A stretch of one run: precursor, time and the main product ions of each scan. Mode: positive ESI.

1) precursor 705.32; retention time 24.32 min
265.0409   279; 291.2862   999; 317.3169   234; 319.2411   248; 335.2347   467;
423.4027   246; 573.2094   323; 579.4091   539; 617.2368   575; 661.3243   444

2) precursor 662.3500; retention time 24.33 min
248.2368   164; 291.2139   999; 292.2322   986; 335.2282   257; 336.2446   273;
535.2422   192; 536.3268   416; 574.3502   409; 607.4694   189; 618.3998   411

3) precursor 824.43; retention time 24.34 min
235.1375   207; 291.3112   483; 335.2399   180; 523.6667   309; 549.5427   400;
550.5268   185; 551.4996   999; 577.5345   236; 805.3836   279; 807.3662   262

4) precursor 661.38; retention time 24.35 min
221.1038   196; 235.1273   137; 247.1842   219; 255.1495   117; 265.0649   209;
291.2103   999; 335.1420   287; 535.2754   243; 573.3881   293; 617.3636   231

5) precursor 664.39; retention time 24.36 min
277.3185   100; 535.2951   40; 551.3627   340; 552.3650   174; 559.2740   40;
603.3727   40; 607.3585   846; 608.3394   523; 647.2888   999; 648.3979   134

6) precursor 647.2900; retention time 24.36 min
233.2949   372; 234.9894   163; 277.2200   999; 299.1656   179; 303.2846   189;
321.1437   400; 515.3980   110; 535.4438   240; 559.2938   376; 603.3269   322

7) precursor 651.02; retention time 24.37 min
354.0218   319; 355.0909   101; 464.9993   120; 473.9542   238; 530.0234   144;
531.0782   320; 557.1078   729; 557.9925   999; 632.4357   81; 633.3619   88

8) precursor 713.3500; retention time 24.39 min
265.1310   323; 267.2087   140; 299.1411   373; 309.0911   256; 343.2155   779;
353.1739   408; 503.2912   999; 581.4971   165; 625.3832   346; 669.3657   703

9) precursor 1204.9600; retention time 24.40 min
623.4805   472; 872.7013   393; 925.2517   327; 1126.1980   357; 1165.2847   418;
1169.1956   999; 1171.6167   328; 1180.1477   393; 1185.5701   464; 1186.6260   598

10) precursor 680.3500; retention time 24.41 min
291.2386   91; 292.2292   44; 309.2266   33; 335.1326   33; 535.2576   27;
573.3179   35; 618.2935   28; 661.3556   999; 662.3356   897; 663.3472   213

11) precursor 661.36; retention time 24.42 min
221.1330   133; 235.1005   159; 247.3008   187; 291.2107   999; 292.1970   158;
335.2088   330; 343.2011   125; 535.2628   321; 573.2891   177; 617.3616   340

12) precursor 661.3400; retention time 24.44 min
221.1398   134; 235.1795   176; 247.1352   303; 265.1016   181; 291.2335   999;
317.2400   178; 335.1768   500; 535.3130   395; 573.3521   272; 617.3599   462

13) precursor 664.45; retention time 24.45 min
277.2351   85; 321.1957   39; 535.2131   50; 551.3085   168; 552.4285   72;
603.4124   38; 607.3641   457; 608.3234   160; 647.3527   999; 648.3954   183

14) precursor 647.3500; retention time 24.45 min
233.1758   243; 277.2109   999; 279.1472   156; 299.1017   189; 309.1434   185;
321.2341   427; 353.1471   162; 535.2083   396; 559.4232   321; 603.3762   219

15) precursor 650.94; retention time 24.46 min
354.0480   336; 355.0625   75; 371.9589   68; 465.0232   164; 473.8692   261;
530.0639   100; 531.1869   300; 557.0807   592; 557.9617   999; 633.2424   82

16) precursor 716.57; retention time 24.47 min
285.1998   46; 309.0546   62; 329.1482   77; 353.1786   44; 503.2893   171;
611.4551   32; 655.3283   35; 698.3288   51; 699.3416   999; 700.4377   162

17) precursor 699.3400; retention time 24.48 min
265.1279   291; 285.2504   577; 309.2242   333; 329.1565   804; 353.1401   211;
397.1360   301; 415.3192   236; 503.3256   999; 611.5056   258; 655.3679   568

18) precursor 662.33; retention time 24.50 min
235.1074   148; 291.2741   407; 292.2919   999; 335.2859   187; 336.1667   219;
536.3355   205; 551.3718   256; 574.3530   305; 607.5068   328; 618.2457   274

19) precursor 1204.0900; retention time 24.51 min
874.6619   606; 925.5068   559; 1100.4771   361; 1161.1792   736; 1166.8195   414;
1167.8246   728; 1176.0204   516; 1182.2224   723; 1184.9565   458; 1186.0366   999

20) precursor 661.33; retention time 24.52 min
235.1371   168; 247.2149   282; 291.2343   999; 299.1870   162; 309.1583   144;
335.2605   309; 343.2416   159; 535.2581   367; 573.4422   333; 617.4388   475

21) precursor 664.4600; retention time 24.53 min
277.2612   78; 321.2184   42; 535.2673   63; 551.2863   160; 552.3740   68;
603.4267   30; 607.3582   418; 608.3941   158; 647.3667   999; 648.4044   197

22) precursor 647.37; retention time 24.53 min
233.2053   304; 277.2399   999; 299.2473   196; 303.1593   175; 309.2537   149;
321.2701   397; 323.1573   178; 535.1893   484; 559.2605   357; 603.2856   298

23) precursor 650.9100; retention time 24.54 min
354.0439   465; 355.1238   117; 465.0250   157; 473.8518   182; 530.0502   361;
531.1802   339; 557.0703   782; 558.0687   999; 632.5087   114; 633.2982   105

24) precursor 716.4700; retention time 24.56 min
265.1373   32; 285.2629   48; 309.3177   38; 329.1552   84; 353.1408   44;
397.0983   32; 503.3901   124; 655.4428   35; 699.3411   999; 700.4211   105

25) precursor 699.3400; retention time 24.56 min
221.1662   434; 265.1426   311; 285.1554   646; 309.2189   598; 329.2217   634;
397.3290   296; 503.3895   999; 523.4798   258; 611.4462   485; 655.3358   377

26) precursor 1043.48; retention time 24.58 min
375.1939   424; 377.1563   999; 667.4753   266; 669.5380   353; 717.4158   63;
759.4442   92; 945.7698   98; 958.5688   204; 1011.7052   376; 1012.7278   216

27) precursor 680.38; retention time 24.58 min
291.2640   71; 292.2129   39; 309.0588   25; 335.1360   27; 573.3084   28;
617.3737   26; 618.3500   27; 661.3831   999; 662.3625   764; 663.3787   296

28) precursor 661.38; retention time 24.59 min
235.1246   108; 247.2621   232; 291.2454   999; 299.1580   113; 309.2049   117;
317.2982   98; 335.2053   274; 535.2519   260; 573.2384   289; 617.2708   230

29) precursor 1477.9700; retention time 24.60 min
779.1594   415; 1385.3792   829; 1413.4639   999; 1421.5734   546; 1428.6136   380;
1439.4813   486; 1447.0348   749; 1457.5624   911; 1458.5291   532; 1459.6021   893

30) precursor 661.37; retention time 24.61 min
247.2947   127; 265.1838   130; 291.2004   999; 299.2568   190; 309.2344   204;
317.3223   183; 335.1790   309; 535.2189   385; 573.3107   300; 617.3268   480

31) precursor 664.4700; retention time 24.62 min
277.2902   103; 321.1965   40; 535.3135   43; 551.3325   138; 552.3310   56;
559.3642   38; 607.3741   425; 608.3354   148; 647.3382   999; 648.3300   204

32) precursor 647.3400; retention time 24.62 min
233.1331   208; 235.0491   310; 265.1368   151; 277.2407   999; 279.0752   145;
309.1346   130; 321.1453   369; 535.1935   421; 559.2857   296; 603.3445   256

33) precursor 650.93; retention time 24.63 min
354.0393   358; 355.1088   187; 473.7578   141; 530.2173   254; 531.1044   406;
557.0527   999; 558.0192   818; 607.2950   128; 632.3079   232; 633.3381   356

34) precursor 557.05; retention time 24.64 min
261.9471   45; 340.0286   53; 354.0926   39; 369.1746   57; 437.1760   63;
438.1031   432; 439.0002   108; 464.9965   999

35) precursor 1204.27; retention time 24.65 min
874.7839   564; 925.4637   512; 1158.0710   501; 1167.6331   471; 1174.0382   699;
1177.7742   459; 1183.5874   527; 1184.4451   741; 1185.5786   999; 1186.7670   925

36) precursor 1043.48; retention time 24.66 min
292.0056   63; 375.2607   368; 377.2776   999; 385.4018   190; 667.5150   413;
669.5112   421; 913.6001   117; 945.7797   135; 1011.5416   206; 1012.7180   129

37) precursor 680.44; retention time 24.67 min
291.1828   39; 292.3029   47; 309.0973   21; 336.1890   24; 380.1401   20;
618.4305   29; 661.3878   437; 662.3690   999; 663.3600   535; 664.3925   23

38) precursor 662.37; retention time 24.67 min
247.2286   228; 265.2178   175; 291.2483   999; 292.2307   732; 335.1678   303;
336.1694   189; 535.1946   272; 573.4186   261; 617.3276   246; 618.3156   236

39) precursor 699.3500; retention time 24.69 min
221.1736   227; 265.1042   242; 285.1663   381; 309.1603   310; 329.2712   474;
353.1753   258; 397.2491   177; 503.3165   999; 611.3340   205; 655.4206   462

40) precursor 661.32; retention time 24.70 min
235.2558   128; 247.2115   205; 291.2103   999; 299.2721   150; 309.1556   130;
317.2592   142; 335.1893   298; 535.3001   285; 573.3456   216; 617.2759   320

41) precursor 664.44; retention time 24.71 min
277.1974   91; 321.1198   39; 535.2532   55; 551.3148   206; 552.3240   70;
603.3198   37; 607.3594   618; 608.3900   226; 647.3181   999; 648.3011   190

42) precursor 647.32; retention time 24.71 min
233.1530   230; 235.1262   168; 277.1928   999; 279.0601   219; 309.2406   147;
321.1734   296; 343.2955   134; 535.2379   439; 559.2518   214; 603.2892   419

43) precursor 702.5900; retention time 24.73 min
265.1326   38; 271.1727   32; 309.0949   46; 315.1435   65; 353.2269   35;
503.2923   243; 597.3843   31; 641.3493   46; 685.3416   999; 686.3846   117

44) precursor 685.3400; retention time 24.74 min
221.0823   271; 265.1049   211; 309.1319   317; 315.0984   384; 353.1706   166;
503.2850   999; 509.3748   172; 597.4698   253; 641.3752   311; 667.0108   224

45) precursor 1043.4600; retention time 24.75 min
375.2171   322; 377.1600   999; 385.3332   95; 667.4321   290; 669.5262   581;
913.6727   102; 945.7336   197; 958.6150   145; 1011.6547   231; 1012.6870   309

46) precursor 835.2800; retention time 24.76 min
539.1816   121; 540.2527   28; 623.1866   49; 716.1804   145; 742.0812   999

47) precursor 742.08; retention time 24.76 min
538.1461   999; 539.2476   491; 552.5682   105; 553.1778   830; 555.4221   43;
556.4741   49; 560.1626   105; 579.2864   158; 587.0524   47; 673.2271   46

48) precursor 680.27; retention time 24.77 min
291.2807   62; 335.1741   29; 535.2565   24; 573.3459   24; 617.3478   30;
661.3677   999; 662.3411   414; 663.3333   158

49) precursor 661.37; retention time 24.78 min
220.9779   129; 235.1786   138; 255.0970   118; 265.0218   132; 291.2284   999;
317.2471   129; 335.2413   326; 535.3599   239; 573.3455   273; 617.3657   314

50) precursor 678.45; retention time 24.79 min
291.2317   107; 309.2186   37; 335.1226   41; 353.1605   32; 535.2542   38;
573.4415   26; 617.3192   36; 661.3386   999; 662.3320   299

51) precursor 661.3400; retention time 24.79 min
255.1220   145; 265.0998   171; 278.9923   159; 291.2720   999; 309.1091   131;
317.1989   120; 335.2510   350; 535.3193   369; 573.3352   333; 617.4427   269

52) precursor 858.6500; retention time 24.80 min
528.5090   817; 529.4960   166; 530.4578   532; 531.5192   167; 546.4241   870;
547.5991   307; 548.4744   999; 549.5300   289; 627.2541   39; 841.6594   30

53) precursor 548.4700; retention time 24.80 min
231.1768   40; 236.2251   919; 237.1714   184; 290.2519   109; 304.2642   46;
411.3960   62; 436.3611   54; 529.3544   231; 530.4139   999; 531.4573   261

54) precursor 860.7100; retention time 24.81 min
528.4519   158; 529.4226   169; 530.4225   810; 531.4350   288; 532.4938   60;
546.4181   155; 547.4586   160; 548.4114   999; 549.4524   505; 550.5460   70

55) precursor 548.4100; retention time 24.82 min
236.0781   999; 290.3145   59; 291.2511   58; 358.3662   32; 370.2761   109;
410.3306   66; 436.7280   36; 529.5400   279; 530.4683   789; 531.4536   251

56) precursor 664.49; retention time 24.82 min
277.3154   65; 535.3524   45; 551.2964   340; 552.3201   133; 603.5526   38;
607.3754   999; 608.3831   410; 609.4442   33; 647.3370   850; 648.4235   173

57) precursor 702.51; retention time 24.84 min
221.1366   36; 265.1374   32; 271.1829   41; 309.1829   49; 315.0616   49;
353.2112   42; 503.2474   154; 641.4257   37; 685.3388   999; 686.4350   101

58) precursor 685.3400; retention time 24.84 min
221.1207   292; 271.0331   270; 309.1937   226; 315.1408   527; 353.1132   327;
415.2582   237; 503.3768   999; 597.4819   293; 641.4447   594; 671.4069   274

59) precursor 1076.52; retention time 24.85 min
343.1869   64; 375.2165   94; 377.2090   87; 407.2664   57; 669.3969   219;
670.6089   84; 1011.4343   29; 1012.6279   42; 1043.5330   999; 1044.5312   460

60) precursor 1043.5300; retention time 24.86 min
375.2782   237; 377.2796   999; 385.4596   100; 667.5017   221; 669.4467   368;
913.8864   87; 945.7112   88; 1011.5815   196; 1012.5780   224; 1013.6743   86

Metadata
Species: Pelagomonas sp.
Instrument: LTQ XL
Preparation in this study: Total lipid extracts of phytoplankton cultures analysed by LC-MS on an LTQ XL in positive ion mode.
Study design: Total lipid extracts of five marine eukaryotic phytoplankton cultures were profiled by intact polar lipid mass spectrometry in positive mode. The design compares lipid profiles across different phytoplankton species, with one Pelagomonas culture grown without iron.
Medium: iron-free medium
Strain: CCMP1756
Extract: total lipid extract
Method: LTQ XL, positive mode
Project: Eukaryotic marine phytoplankton cultures total lipid extracts positive mode
Repository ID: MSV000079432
